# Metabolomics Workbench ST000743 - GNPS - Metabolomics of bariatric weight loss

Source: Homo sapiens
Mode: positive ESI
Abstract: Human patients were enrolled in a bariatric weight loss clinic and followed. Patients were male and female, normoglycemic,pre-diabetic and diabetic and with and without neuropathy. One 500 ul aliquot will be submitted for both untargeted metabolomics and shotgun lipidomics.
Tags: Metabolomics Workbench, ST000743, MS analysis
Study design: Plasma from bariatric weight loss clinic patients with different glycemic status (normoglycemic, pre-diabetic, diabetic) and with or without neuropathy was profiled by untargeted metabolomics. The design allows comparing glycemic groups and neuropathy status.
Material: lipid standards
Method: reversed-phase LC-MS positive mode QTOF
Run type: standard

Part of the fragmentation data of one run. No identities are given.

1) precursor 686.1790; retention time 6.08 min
71.0866 | 1 / 113.1317 | 1 / 149.0231 | 19 / 167.0325 | 4 / 205.0856 | 4 / 207.0321 | 3 / 223.0635 | 10 / 225.0457 | 1 / 261.1457 | 2 / 266.9974 | 4 / 279.1588 | 19 / 281.0507 | 18 / 297.0816 | 9 / 341.0164 | 3 / 355.0695 | 51 / 371.1011 | 38 / 373.0798 | 3 / 391.2834 | 48 / 408.3143 | 1 / 429.0865 | 11 / 431.0962 | 1 / 447.0970 | 2 / 669.1592 | 4 / 686.1831 | 100

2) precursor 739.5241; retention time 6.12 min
59.0625 | 4 / 556.5042 | 53 / 680.4960 | 100 / 737.2062 | 4

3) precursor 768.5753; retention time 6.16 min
88.1120 | 7 / 295.2238 | 2 / 516.5051 | 8 / 556.4697 | 2 / 556.5121 | 9 / 556.5496 | 2 / 573.3936 | 2 / 579.5137 | 2 / 579.5370 | 10 / 680.4498 | 1 / 680.4915 | 19 / 680.5248 | 8 / 717.5778 | 2 / 717.6024 | 1 / 736.5527 | 2 / 737.5547 | 3 / 739.5671 | 100 / 740.5572 | 2 / 751.5237 | 2

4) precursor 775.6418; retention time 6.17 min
184.0732 | 20 / 699.5803 | 1 / 717.5875 | 100 / 775.6420 | 18

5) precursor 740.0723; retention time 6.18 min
146.9792 | 2 / 556.5027 | 65 / 557.5056 | 34 / 680.4937 | 100 / 681.4980 | 58 / 737.1987 | 2 / 740.0673 | 23

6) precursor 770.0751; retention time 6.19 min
104.1074 | 2 / 556.5096 | 8 / 680.5197 | 15 / 739.5454 | 23 / 739.5720 | 37 / 740.0641 | 97 / 740.5494 | 18 / 740.5898 | 15 / 770.0694 | 100

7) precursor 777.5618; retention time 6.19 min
184.0726 | 14 / 185.0756 | 3 / 186.0795 | 2 / 556.5071 | 1 / 680.5039 | 3 / 718.5903 | 13 / 719.5945 | 100 / 739.5657 | 4 / 739.5895 | 1 / 747.5517 | 3 / 777.5658 | 10

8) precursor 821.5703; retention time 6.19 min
556.5012 | 7 / 556.5236 | 3 / 658.4527 | 1 / 680.4961 | 24 / 680.5538 | 1 / 723.6113 | 1 / 739.5686 | 100 / 818.9488 | 1 / 821.5756 | 91

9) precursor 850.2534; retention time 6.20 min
147.0627 | 1 / 207.0404 | 5 / 250.9704 | 4 / 281.0482 | 22 / 297.0792 | 6 / 341.0228 | 20 / 355.0662 | 65 / 371.0945 | 18 / 371.1095 | 12 / 429.0845 | 16 / 445.1142 | 22 / 503.0967 | 8 / 680.4681 | 9 / 680.5178 | 2 / 718.5867 | 9 / 739.5607 | 5 / 739.5914 | 22 / 740.5556 | 7 / 740.5801 | 7 / 815.2067 | 25 / 815.2282 | 8 / 850.2429 | 100

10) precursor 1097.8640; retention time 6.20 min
556.5029 | 5 / 680.4957 | 16 / 739.5700 | 100 / 740.5691 | 5 / 1097.8572 | 77

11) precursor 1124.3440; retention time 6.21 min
556.4971 | 1 / 580.5348 | 2 / 680.4958 | 7 / 680.5403 | 1 / 681.5016 | 2 / 717.5700 | 5 / 717.6010 | 1 / 718.5667 | 2 / 719.5867 | 1 / 719.6113 | 1 / 739.5706 | 42 / 740.5438 | 4 / 740.5787 | 10 / 741.5657 | 1 / 1120.7189 | 1 / 1124.3306 | 100

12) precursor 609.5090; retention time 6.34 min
59.0649 | 27 / 88.1134 | 18 / 113.0946 | 25 / 139.1100 | 5 / 165.1297 | 20 / 185.1126 | 5 / 197.1495 | 11 / 217.1418 | 33 / 259.2119 | 19 / 277.2113 | 100 / 277.2371 | 20 / 279.1439 | 7 / 295.2239 | 95 / 295.2357 | 27 / 309.2336 | 28 / 309.2467 | 91 / 314.1473 | 35 / 327.2499 | 80 / 507.3422 | 18 / 574.5101 | 28 / 592.4699 | 10 / 592.4957 | 19
